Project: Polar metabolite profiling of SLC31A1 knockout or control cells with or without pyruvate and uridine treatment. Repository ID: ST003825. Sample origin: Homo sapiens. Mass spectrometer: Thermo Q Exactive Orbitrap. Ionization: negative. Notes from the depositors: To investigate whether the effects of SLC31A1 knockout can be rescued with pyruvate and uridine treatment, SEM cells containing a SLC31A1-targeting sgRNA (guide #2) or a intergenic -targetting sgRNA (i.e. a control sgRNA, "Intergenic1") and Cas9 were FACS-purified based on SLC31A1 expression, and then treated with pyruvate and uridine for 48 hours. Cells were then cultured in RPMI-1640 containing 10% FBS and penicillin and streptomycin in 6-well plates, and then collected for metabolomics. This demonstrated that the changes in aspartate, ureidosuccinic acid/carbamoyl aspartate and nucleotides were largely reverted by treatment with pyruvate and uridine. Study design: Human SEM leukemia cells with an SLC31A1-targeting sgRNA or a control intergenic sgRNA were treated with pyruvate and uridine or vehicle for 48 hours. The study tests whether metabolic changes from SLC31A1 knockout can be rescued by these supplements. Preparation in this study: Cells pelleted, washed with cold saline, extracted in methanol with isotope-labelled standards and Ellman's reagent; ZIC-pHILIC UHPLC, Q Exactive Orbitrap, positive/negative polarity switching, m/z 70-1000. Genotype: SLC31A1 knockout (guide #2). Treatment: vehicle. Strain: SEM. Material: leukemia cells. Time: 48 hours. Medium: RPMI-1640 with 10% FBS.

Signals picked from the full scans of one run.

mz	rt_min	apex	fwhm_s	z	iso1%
202.953	17.81	2.7e6	31	-	-
652.792	17.81	2.4e6	23	-	-
348.388	17.81	2.0e6	23	2	58
335.900	17.81	1.9e6	28	-	-
295.907	17.81	1.9e6	25	-	-
144.976	17.81	1.9e6	23	-	-
844.728	17.81	1.8e6	20	1	18
162.960	17.83	9.0e7	35	1	1
122.968	17.83	3.4e7	37	-	-
188.939	17.83	3.4e7	32	1	3
166.957	17.83	1.4e7	37	1	3
718.764	17.83	7.8e6	22	1	10
204.971	17.83	3.9e6	32	1	5
738.760	17.83	3.5e6	18	1	12
270.942	17.83	3.2e6	29	-	-
80.012	17.83	2.9e6	31	1	3
791.744	17.83	2.4e6	19	1	12
376.907	17.83	2.3e6	27	1	8
309.951	17.83	2.0e6	28	-	-
368.384	17.83	1.7e6	23	-	-
400.868	17.85	6.1e7	25	-	-
334.897	17.85	5.5e7	26	-	-
440.861	17.85	2.5e7	25	1	5
347.886	17.85	2.2e7	25	-	-
506.832	17.85	1.5e7	25	1	6
546.824	17.85	9.2e6	25	1	6
685.779	17.85	4.2e6	19	1	14
632.796	17.85	4.1e6	19	1	10
310.935	17.85	2.7e6	27	-	-
293.920	17.85	1.8e6	28	-	-
228.932	17.86	8.1e7	31	1	2
294.904	17.86	4.7e7	28	-	-
367.883	17.86	1.9e7	23	-	-
612.800	17.86	1.5e7	23	-	-
665.781	17.86	4.4e6	21	-	-
559.816	17.86	4.0e6	19	1	7
269.958	17.86	3.3e6	30	-	-
453.850	17.86	1.9e6	20	-	-
416.900	17.86	1.9e6	26	-	-
203.987	17.91	2.3e6	32	-	-
145.984	17.93	3.4e6	37	-	-
94.981	18.15	4.0e6	53	-	-
456.835	18.18	2.3e6	13	-	-
416.842	18.24	4.4e6	12	1	5
310.878	18.25	6.2e6	16	1	4
350.871	18.25	4.7e6	15	1	4
244.906	18.27	9.0e6	19	1	2
204.913	18.30	9.2e6	27	-	-
178.934	18.30	5.4e6	27	-	-
138.942	18.35	4.0e6	30	-	-
366.845	18.35	1.9e6	20	1	4
326.852	18.37	2.6e6	23	1	4
182.931	18.37	2.5e6	29	1	3
220.887	18.40	4.5e6	21	1	2
260.880	18.40	3.4e6	21	-	-
116.960	18.45	3.3e6	30	-	-
94.981	19.20	2.8e6	6	-	-
175.025	19.33	7.3e6	6	1	7
394.966	19.33	5.6e6	4	1	16
94.981	19.33	2.8e6	8	-	-
394.966	19.48	4.7e6	3	1	15
94.981	19.59	2.6e6	5	-	-
94.981	19.66	2.6e6	5	-	-
94.981	19.80	2.7e6	9	-	-
94.981	19.90	2.8e6	6	-	-
